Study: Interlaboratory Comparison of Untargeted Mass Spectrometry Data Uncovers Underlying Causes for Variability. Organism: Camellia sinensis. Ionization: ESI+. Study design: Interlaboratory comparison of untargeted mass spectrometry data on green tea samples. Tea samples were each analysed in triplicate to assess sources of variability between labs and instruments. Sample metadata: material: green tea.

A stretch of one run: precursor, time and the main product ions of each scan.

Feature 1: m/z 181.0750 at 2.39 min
56.942   3;
65.041   3;
70.064   5;
84.959   3;
95.976   8;
97.969   100;
98.961   15;
98.972   10;
99.972   4;
100.932   10;
100.956   6;
109.103   4;
113.965   10;
123.082   25;
124.078   9;
135.079   5;
135.092   5;
137.097   3;
139.960   5;
140.049   3;
141.959   32;
152.045   3;
163.041   6;
163.080   6;
164.074   4;
165.016   10;
165.094   3;
166.021   4

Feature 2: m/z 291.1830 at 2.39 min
84.081   70;
138.099   32;
139.040   100;
147.047   44;
147.082   31;
158.996   28;
165.053   29;
166.054   32;
173.067   37;
216.074   58;
216.098   30;
234.902   33;
241.089   36;
244.070   63;
245.084   28;
245.136   31;
246.111   39;
249.048   30;
250.876   31;
274.088   30;
274.138   33;
274.154   28;
275.104   52;
275.153   28;
276.087   80;
276.121   51;
277.114   31;
291.187   30

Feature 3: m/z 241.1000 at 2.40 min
107.050   26;
108.055   2;
119.051   3;
123.045   10;
131.050   100;
132.054   13;
147.045   53;
148.048   6;
149.023   3;
157.065   2;
163.038   2;
167.086   2;
171.080   12;
172.086   2;
195.081   7;
198.068   4;
199.075   5;
213.092   42;
214.095   6;
215.072   4;
223.076   6;
224.164   5;
226.063   10

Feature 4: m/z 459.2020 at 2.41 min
116.073   9;
127.043   11;
133.056   6;
139.040   100;
140.043   24;
145.054   6;
211.130   6;
289.074   6;
353.133   6;
366.032   6;
376.979   8;
379.045   13;
385.148   9;
387.163   13;
397.177   7;
409.054   15;
415.167   6;
415.195   39;
416.199   8;
417.210   8;
420.189   14;
441.126   6;
441.242   10;
442.200   6;
443.139   8;
443.178   8;
444.213   10;
445.156   9

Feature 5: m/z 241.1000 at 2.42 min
88.040   5;
103.054   5;
107.050   24;
116.071   7;
119.049   3;
123.045   6;
131.049   100;
132.053   12;
147.045   45;
147.118   5;
148.048   5;
149.022   3;
164.146   4;
168.105   6;
171.079   11;
171.092   5;
195.079   14;
199.076   6;
201.955   4;
213.091   45;
214.094   4;
215.073   8;
215.086   3;
223.075   8;
224.097   5;
224.163   63;
225.170   7;
226.062   10

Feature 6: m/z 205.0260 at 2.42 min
84.960   12;
85.064   9;
93.070   9;
95.086   62;
105.069   15;
107.086   27;
113.060   10;
119.086   39;
121.102   19;
123.081   100;
123.117   15;
131.086   9;
133.103   11;
135.117   8;
137.095   9;
147.045   10;
147.083   8;
147.118   36;
149.097   66;
150.097   8;
151.148   14;
161.099   9;
161.133   48;
165.128   17;
167.142   9;
175.041   9;
179.144   8;
189.128   52

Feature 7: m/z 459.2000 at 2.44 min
137.064   10;
139.039   100;
151.042   10;
201.071   13;
205.094   12;
207.142   16;
244.030   10;
257.072   10;
302.043   11;
303.297   9;
308.117   11;
315.750   15;
329.035   10;
338.060   13;
363.113   10;
376.019   11;
379.041   12;
409.051   13;
411.170   14;
414.194   25;
415.087   9;
415.191   13;
420.851   10;
421.004   10;
441.151   11;
441.181   11;
441.221   9;
445.263   14

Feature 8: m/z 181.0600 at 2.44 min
56.942   5;
74.953   4;
81.071   4;
93.069   4;
95.086   4;
95.973   5;
97.969   100;
98.963   14;
99.968   3;
100.933   8;
100.958   8;
107.085   3;
113.966   11;
135.094   6;
136.087   3;
137.098   4;
138.092   12;
139.962   3;
141.959   31;
142.963   6;
148.039   3;
151.073   3;
153.055   4;
163.041   8;
163.089   6;
165.019   11;
166.047   8;
166.059   4

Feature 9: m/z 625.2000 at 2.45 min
355.082   10;
367.082   6;
385.091   14;
409.091   20;
421.092   6;
439.102   27;
440.105   7;
451.100   16;
457.113   27;
458.114   8;
469.112   27;
487.124   100;
488.127   27;
489.128   7;
505.133   28;
506.137   8;
511.123   25;
529.135   20;
541.136   27;
542.137   8;
553.133   23;
559.143   11;
571.145   33;
572.148   9;
589.155   37;
590.161   13;
607.166   33;
608.169   11

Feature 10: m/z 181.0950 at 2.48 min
95.049   5;
95.087   4;
95.974   5;
97.970   100;
98.963   18;
100.933   11;
100.958   5;
101.953   4;
107.089   2;
108.042   3;
109.062   3;
109.101   6;
113.964   8;
119.084   5;
124.055   3;
125.061   2;
137.097   5;
138.098   3;
139.947   2;
141.958   41;
149.059   3;
151.043   6;
151.074   4;
163.077   3;
165.018   4;
165.090   12;
166.055   4;
167.069   3

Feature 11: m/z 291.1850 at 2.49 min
84.081   34;
99.045   32;
123.043   60;
137.061   55;
139.042   56;
147.048   41;
148.052   40;
165.055   44;
176.967   35;
177.014   53;
181.085   38;
193.060   35;
203.019   39;
208.033   34;
212.013   50;
219.009   34;
219.980   50;
231.019   73;
245.032   32;
249.876   45;
250.881   100;
251.000   35;
251.043   41;
252.047   39;
273.087   34

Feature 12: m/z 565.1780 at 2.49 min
379.082   45;
391.082   17;
397.092   59;
409.092   64;
410.095   16;
415.102   26;
421.090   19;
427.102   78;
428.106   20;
439.103   22;
445.111   59;
446.115   16;
451.102   38;
457.112   58;
469.113   68;
470.116   20;
475.107   21;
481.113   57;
482.117   18;
493.113   45;
499.124   59;
500.126   18;
511.124   86;
512.128   28;
529.134   100;
530.138   29;
547.145   86;
548.148   27

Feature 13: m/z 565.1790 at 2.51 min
325.071   16;
379.082   46;
391.082   22;
397.092   46;
409.093   78;
410.096   20;
415.103   21;
427.103   100;
428.106   25;
433.092   14;
439.103   19;
445.112   49;
451.103   30;
457.112   49;
469.114   51;
470.117   14;
475.110   20;
481.114   55;
482.117   15;
493.114   40;
499.124   56;
500.127   17;
511.124   93;
512.128   28;
529.135   92;
530.138   28;
547.145   77;
548.148   24

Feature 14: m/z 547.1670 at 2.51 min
349.072   11;
379.082   42;
391.083   22;
397.092   33;
398.097   10;
409.092   55;
410.097   13;
415.102   16;
427.102   84;
428.105   21;
433.091   19;
439.101   13;
451.102   31;
457.111   32;
463.101   14;
469.113   41;
470.115   12;
475.101   10;
481.115   71;
482.117   19;
493.112   40;
494.118   11;
499.124   57;
500.128   13;
511.123   100;
512.127   34;
529.135   85;
530.139   24

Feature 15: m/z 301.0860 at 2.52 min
84.081   17;
114.054   17;
126.093   11;
144.066   12;
163.074   12;
166.087   11;
179.036   14;
203.016   18;
212.026   15;
219.990   11;
231.067   19;
241.052   59;
242.036   16;
254.177   33;
255.042   15;
255.065   21;
256.188   12;
257.071   11;
258.108   15;
269.047   100;
272.041   11;
273.076   15;
283.060   27;
283.109   28;
284.091   31;
286.050   35;
286.152   11

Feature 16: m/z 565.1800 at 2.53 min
325.070   10;
337.071   5;
355.081   6;
379.081   23;
380.084   6;
391.081   17;
409.092   68;
410.095   17;
427.103   100;
428.106   24;
429.108   5;
433.093   7;
445.108   12;
457.111   12;
463.102   5;
469.113   5;
475.116   14;
481.113   32;
482.116   9;
493.113   14;
499.124   32;
500.127   9;
511.124   69;
512.127   21;
529.135   49;
530.138   15;
547.145   32;
548.149   10

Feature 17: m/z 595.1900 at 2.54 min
71.050   2;
85.029   4;
129.055   4;
299.055   9;
329.067   41;
330.070   8;
353.066   24;
354.070   5;
383.077   27;
384.079   6;
395.076   14;
396.080   3;
413.087   22;
414.089   5;
427.102   2;
431.098   54;
432.101   14;
433.104   3;
449.109   100;
450.112   25;
451.113   6;
457.113   7;
475.123   2;
541.136   2;
559.143   2;
577.155   2

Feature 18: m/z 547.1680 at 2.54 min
255.065   100;
256.071   16;
379.084   13;
391.083   8;
395.075   7;
409.095   24;
410.097   7;
413.087   10;
425.088   11;
427.102   44;
428.107   13;
443.097   7;
461.107   6;
467.097   11;
479.093   6;
481.111   20;
482.116   8;
485.109   21;
493.113   9;
497.109   29;
499.125   16;
500.127   9;
511.124   40;
512.128   15;
515.118   35;
529.133   24;
530.140   9;
533.129   15

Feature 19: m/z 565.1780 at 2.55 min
325.071   11;
355.080   8;
379.081   31;
380.085   8;
391.082   21;
397.092   15;
409.092   77;
410.096   19;
427.102   100;
428.106   24;
433.093   10;
439.102   6;
445.110   18;
451.103   9;
457.112   19;
469.111   13;
475.124   8;
481.113   38;
482.115   10;
493.113   21;
499.123   33;
500.128   12;
511.124   76;
512.125   21;
529.134   58;
530.137   17;
547.145   37;
548.147   11

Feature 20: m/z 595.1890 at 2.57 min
299.056   12;
329.066   46;
353.066   28;
355.080   13;
383.076   32;
395.073   19;
409.092   14;
413.087   27;
421.091   13;
431.098   66;
432.100   15;
439.102   42;
440.103   13;
449.109   100;
450.111   26;
457.113   73;
458.116   20;
475.128   10;
505.125   11;
511.122   21;
523.126   10;
529.135   20;
530.136   9;
541.133   50;
542.142   19;
559.145   45;
560.147   14;
577.159   28

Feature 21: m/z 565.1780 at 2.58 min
379.081   48;
391.082   18;
397.092   73;
398.096   17;
409.092   62;
415.102   33;
421.091   20;
427.103   68;
428.105   18;
439.103   26;
445.112   63;
451.102   41;
457.111   60;
458.115   18;
469.113   79;
470.116   23;
475.104   20;
481.113   54;
493.113   52;
494.115   16;
499.123   63;
500.128   17;
511.123   81;
512.128   29;
529.134   100;
530.137   26;
547.144   87;
548.148   24

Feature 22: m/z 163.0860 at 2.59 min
69.033   5;
79.055   25;
83.929   10;
84.938   5;
84.960   15;
91.055   40;
92.059   7;
93.069   10;
95.050   8;
99.013   6;
105.071   25;
106.075   6;
107.086   63;
117.068   10;
119.085   8;
121.064   16;
121.101   4;
123.045   10;
123.080   5;
124.957   75;
125.958   12;
131.047   5;
131.055   5;
135.081   100;
136.085   11;
142.967   5;
147.044   11;
151.070   5

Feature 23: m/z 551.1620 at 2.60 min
341.065   6;
395.076   22;
396.080   6;
407.076   15;
413.087   29;
414.090   8;
425.087   41;
426.090   11;
431.095   7;
443.098   32;
444.100   8;
449.086   16;
461.101   22;
462.106   6;
467.097   34;
468.100   9;
479.098   23;
480.103   7;
485.108   66;
486.111   18;
497.108   100;
498.111   28;
499.113   6;
515.119   94;
516.122   28;
517.125   6;
533.130   52;
534.133   16

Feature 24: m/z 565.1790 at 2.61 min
325.071   20;
379.083   58;
391.081   19;
397.092   83;
398.096   19;
409.092   72;
415.102   29;
421.091   25;
427.102   68;
428.105   19;
439.104   33;
445.112   76;
446.113   18;
451.101   49;
457.112   93;
458.114   22;
469.113   83;
470.116   22;
475.106   19;
481.113   63;
493.113   50;
499.124   61;
511.124   83;
512.126   28;
529.133   100;
530.135   34;
547.146   88;
548.148   28

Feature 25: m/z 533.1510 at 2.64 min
116.072   21;
167.071   20;
175.072   18;
177.007   24;
177.050   18;
193.086   30;
302.046   22;
324.200   22;
331.079   51;
340.134   23;
366.989   19;
371.127   18;
375.076   27;
395.080   66;
413.084   23;
425.082   18;
449.095   35;
452.236   54;
467.097   37;
479.094   35;
481.104   24;
485.110   45;
495.116   17;
497.109   100;
498.100   19;
511.183   62;
515.115   90;
515.134   51

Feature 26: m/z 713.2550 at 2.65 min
115.040   3;
133.049   4;
257.081   100;
258.084   17;
259.087   2;
419.134   39;
420.137   10;
581.186   5

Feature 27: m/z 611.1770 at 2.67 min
59.971   5;
85.029   5;
115.981   9;
195.085   4;
287.055   100;
287.084   16;
287.095   30;
288.060   21;
288.096   10;
289.074   4;
303.047   23;
303.085   9;
304.051   5;
345.086   4;
345.100   5;
355.065   9;
389.352   4;
395.164   6;
425.018   6;
445.150   9;
446.145   4;
449.106   10;
449.156   4;
479.143   5;
534.430   5;
571.218   4;
573.107   5;
593.148   4

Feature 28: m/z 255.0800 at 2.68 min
70.064   12;
102.056   83;
107.051   16;
137.024   100;
147.046   59;
158.993   16;
163.073   36;
174.970   11;
211.078   25;
216.982   16;
238.147   10;
239.070   25;
240.195   21;
242.057   11

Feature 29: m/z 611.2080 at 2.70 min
127.039   19;
148.159   9;
163.043   12;
207.070   15;
221.072   11;
286.075   12;
287.054   25;
287.092   100;
288.097   12;
303.050   21;
303.069   11;
304.045   8;
313.067   10;
316.093   18;
395.101   13;
413.099   9;
417.236   9;
443.136   9;
443.226   17;
444.135   12;
449.104   19;
451.100   9;
453.147   9;
476.110   9;
583.210   10;
584.804   8;
593.159   14;
611.216   24

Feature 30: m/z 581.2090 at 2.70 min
257.081   100;
258.086   15;
287.092   4;
356.086   2;
406.099   3;
419.134   13;
420.137   2;
423.111   3;
424.114   11;
425.112   3;
441.111   3;
442.121   9;
443.128   4;
458.118   2;
460.119   2;
476.127   3;
482.117   5;
526.145   18;
527.146   8;
544.157   11;
545.162   4;
562.162   5;
563.166   3

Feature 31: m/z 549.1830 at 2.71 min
255.066   100;
256.070   17;
257.080   12;
277.201   3;
341.064   2;
395.077   5;
407.077   2;
413.088   7;
425.088   12;
426.092   3;
443.096   8;
449.082   3;
461.113   3;
467.094   7;
479.103   3;
485.109   14;
486.111   4;
497.107   19;
498.114   6;
515.124   19;
516.133   5;
533.133   10

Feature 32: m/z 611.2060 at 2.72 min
145.061   16;
182.007   12;
225.062   12;
247.115   17;
280.723   11;
287.064   18;
287.093   52;
294.081   11;
303.052   100;
304.059   13;
315.085   10;
317.100   13;
341.074   11;
375.089   15;
378.031   21;
402.099   15;
425.167   13;
459.101   13;
491.149   15;
493.113   18;
502.148   11;
565.155   18;
571.140   11;
575.134   12;
576.125   13;
579.171   51;
579.288   15;
580.173   31

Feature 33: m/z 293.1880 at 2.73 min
84.082   14;
88.021   26;
93.072   13;
100.075   9;
109.098   12;
116.071   8;
126.057   8;
135.119   10;
136.932   9;
163.076   22;
170.120   9;
177.019   13;
177.054   11;
195.116   11;
203.066   11;
204.107   8;
207.951   9;
211.065   13;
212.034   8;
213.046   9;
235.132   100;
236.134   12;
265.153   64;
265.192   53;
268.076   22;
269.075   8;
278.059   14

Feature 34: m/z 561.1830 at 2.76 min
271.061   21;
313.071   25;
379.081   30;
383.077   13;
393.098   11;
397.091   11;
405.097   15;
409.093   15;
415.101   24;
419.097   20;
421.096   10;
423.109   31;
424.117   16;
427.102   19;
433.113   100;
441.118   29;
445.112   10;
457.116   23;
481.114   30;
483.128   14;
499.128   19;
507.131   21;
511.123   10;
525.139   72;
526.148   25;
529.134   11;
543.150   63;
544.153   20

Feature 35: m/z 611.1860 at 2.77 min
108.046   9;
129.053   10;
147.065   6;
225.115   7;
245.073   7;
257.083   28;
258.085   5;
287.099   8;
289.070   9;
303.051   100;
304.048   22;
311.332   5;
317.078   6;
317.106   7;
335.026   6;
341.068   8;
369.055   5;
413.141   5;
465.101   11;
466.104   6;
573.162   70;
574.154   5;
574.173   5;
579.175   31;
580.177   6;
595.164   7;
597.182   26;
606.940   5

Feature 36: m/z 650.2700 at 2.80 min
85.031   4;
97.029   6;
115.041   7;
133.051   11;
137.024   9;
257.081   100;
258.085   17;
295.060   4;
314.074   5;
317.987   6;
319.009   5;
333.050   21;
349.023   4;
356.151   37;
376.086   4;
412.024   4;
442.119   4;
469.084   6;
472.046   5;
473.052   16;
518.201   33;
519.203   10;
520.206   4;
570.141   9;
570.644   4;
589.117   23;
590.121   8;
627.148   9

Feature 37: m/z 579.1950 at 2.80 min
257.080   65;
285.076   67;
313.071   36;
337.069   30;
355.078   14;
367.079   24;
379.082   39;
397.091   31;
405.096   17;
415.103   41;
423.107   78;
424.114   17;
433.113   100;
434.117   20;
441.117   76;
457.115   31;
459.130   25;
475.124   23;
481.112   22;
483.127   13;
499.123   18;
507.128   18;
525.140   99;
526.142   27;
543.150   87;
544.151   22;
561.160   32;
562.166   16

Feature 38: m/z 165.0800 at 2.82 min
81.071   5;
83.931   4;
84.959   11;
85.947   6;
91.055   14;
93.033   4;
105.072   4;
107.049   5;
107.087   9;
113.963   5;
119.051   37;
119.086   7;
121.027   4;
121.101   21;
123.082   4;
123.117   4;
124.957   41;
125.958   9;
126.950   4;
127.054   5;
139.054   4;
139.110   5;
140.059   7;
141.071   11;
142.967   6;
147.045   100;
148.049   10;
149.097   9

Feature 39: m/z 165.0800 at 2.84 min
81.070   21;
84.959   23;
91.054   16;
93.070   18;
94.965   12;
95.086   19;
105.072   11;
107.086   27;
109.066   19;
119.048   15;
119.084   19;
120.084   21;
121.102   100;
123.118   17;
124.959   85;
125.963   16;
126.955   15;
127.051   13;
139.051   20;
139.060   13;
139.114   32;
140.064   24;
141.070   41;
142.964   11;
147.044   74;
147.080   18;
149.096   19;
152.011   59

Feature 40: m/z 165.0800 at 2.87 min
83.932   11;
84.960   26;
85.944   11;
91.056   20;
93.070   15;
95.052   10;
105.067   11;
107.049   11;
107.086   15;
108.963   15;
109.065   34;
113.965   19;
119.050   13;
119.086   22;
121.103   69;
123.043   14;
123.118   14;
124.957   100;
125.961   29;
126.956   25;
127.056   10;
137.058   14;
139.054   11;
139.115   12;
140.061   16;
141.068   11;
147.044   28;
152.010   28

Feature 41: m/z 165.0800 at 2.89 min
79.055   7;
81.070   23;
84.960   13;
91.055   8;
93.071   15;
94.966   6;
95.086   7;
105.071   9;
107.085   12;
113.965   8;
119.086   18;
121.102   100;
122.107   8;
123.045   6;
123.083   5;
123.118   19;
124.957   46;
125.062   6;
125.959   7;
126.958   9;
137.024   4;
139.113   24;
140.064   7;
141.069   11;
147.044   6;
147.082   20;
148.088   5;
149.095   18

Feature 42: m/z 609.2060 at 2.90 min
257.081   5;
258.082   3;
285.076   100;
286.080   18;
287.056   6;
287.082   2;
314.963   3;
315.089   4;
343.080   7;
367.083   3;
397.091   3;
428.100   2;
445.115   10;
447.127   55;
448.132   18;
449.101   2;
449.130   3;
463.125   29;
464.110   3;
464.128   5;
473.052   4

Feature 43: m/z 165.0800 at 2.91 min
81.070   19;
83.930   8;
84.938   9;
84.960   29;
91.054   12;
93.070   13;
94.966   13;
105.070   10;
108.961   18;
113.964   12;
119.049   9;
119.087   13;
121.102   64;
123.043   14;
123.115   10;
124.957   100;
125.959   22;
126.953   17;
127.056   7;
139.114   15;
140.061   10;
141.072   11;
142.968   10;
147.044   39;
147.083   13;
148.048   11;
149.096   9;
150.055   6

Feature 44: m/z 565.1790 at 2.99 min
85.029   3;
129.056   3;
299.056   8;
329.065   11;
330.070   2;
353.066   22;
354.069   5;
365.066   2;
383.077   49;
384.080   11;
385.081   2;
401.087   25;
402.090   6;
419.099   100;
420.102   22;
421.104   4

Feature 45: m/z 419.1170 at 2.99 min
137.024   5;
147.046   2;
183.066   3;
257.083   16;
299.056   33;
300.059   7;
311.056   3;
325.072   3;
329.066   27;
330.069   6;
337.072   3;
341.069   2;
353.066   57;
354.069   14;
355.074   5;
365.066   17;
366.073   5;
378.135   3;
383.077   100;
384.080   25;
385.082   3;
401.086   11;
401.161   2;
402.093   4

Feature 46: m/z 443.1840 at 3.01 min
121.029   19;
135.116   14;
137.022   16;
177.054   25;
186.151   33;
187.150   8;
210.112   10;
273.081   8;
285.039   7;
285.077   100;
313.072   54;
314.065   9;
325.069   8;
341.063   9;
367.081   47;
368.089   16;
370.162   9;
397.093   21;
398.098   16;
401.072   8;
405.090   11;
409.092   30;
425.130   8;
426.225   29;
427.101   58;
427.224   8;
428.090   14;
428.114   18

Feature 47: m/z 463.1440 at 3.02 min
283.062   3;
301.070   10;
313.072   70;
314.074   14;
315.079   3;
325.070   5;
339.084   2;
343.082   100;
344.085   18;
345.085   3;
353.102   6;
367.082   67;
368.085   17;
373.089   4;
379.081   8;
380.085   2;
381.099   8;
391.081   9;
397.093   47;
398.096   11;
409.092   43;
410.096   10;
427.103   64;
428.106   17;
429.109   4;
445.113   59;
446.118   17;
447.119   4

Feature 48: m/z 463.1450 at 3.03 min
301.071   47;
302.074   10;
313.071   80;
314.073   17;
325.073   5;
343.082   100;
344.085   24;
345.089   5;
353.101   9;
367.081   84;
368.086   18;
369.090   4;
379.067   3;
379.084   8;
380.084   3;
381.094   9;
382.100   3;
391.080   13;
392.083   3;
397.092   52;
398.095   13;
409.091   50;
410.094   14;
427.102   77;
428.106   19;
429.109   3;
445.114   56;
446.117   15

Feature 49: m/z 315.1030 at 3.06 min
69.031   17;
121.031   17;
123.037   16;
123.049   16;
136.059   17;
137.061   23;
149.062   40;
151.040   59;
161.129   17;
163.076   39;
174.968   18;
177.057   91;
179.070   30;
195.030   95;
205.990   31;
211.074   22;
220.131   26;
227.100   13;
234.903   26;
237.027   17;
237.063   13;
269.081   19;
287.046   19;
299.213   15;
300.064   100;
301.071   33;
302.039   19;
305.099   15

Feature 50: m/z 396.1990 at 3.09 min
70.066   74;
71.068   2;
123.046   9;
149.094   3;
165.017   3;
165.055   21;
166.058   3;
217.156   2;
232.134   12;
233.137   2;
234.113   100;
235.118   14;
285.076   15

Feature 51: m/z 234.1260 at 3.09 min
70.066   5;
105.068   5;
107.086   7;
113.061   5;
127.112   12;
133.104   8;
133.931   6;
133.950   5;
134.895   12;
135.081   7;
136.932   18;
145.065   5;
152.904   81;
161.095   6;
170.914   24;
174.069   5;
175.115   7;
175.921   80;
177.055   11;
187.072   9;
189.165   6;
193.931   100;
195.086   12;
195.930   13;
215.069   10;
215.139   8;
216.141   6;
217.160   13
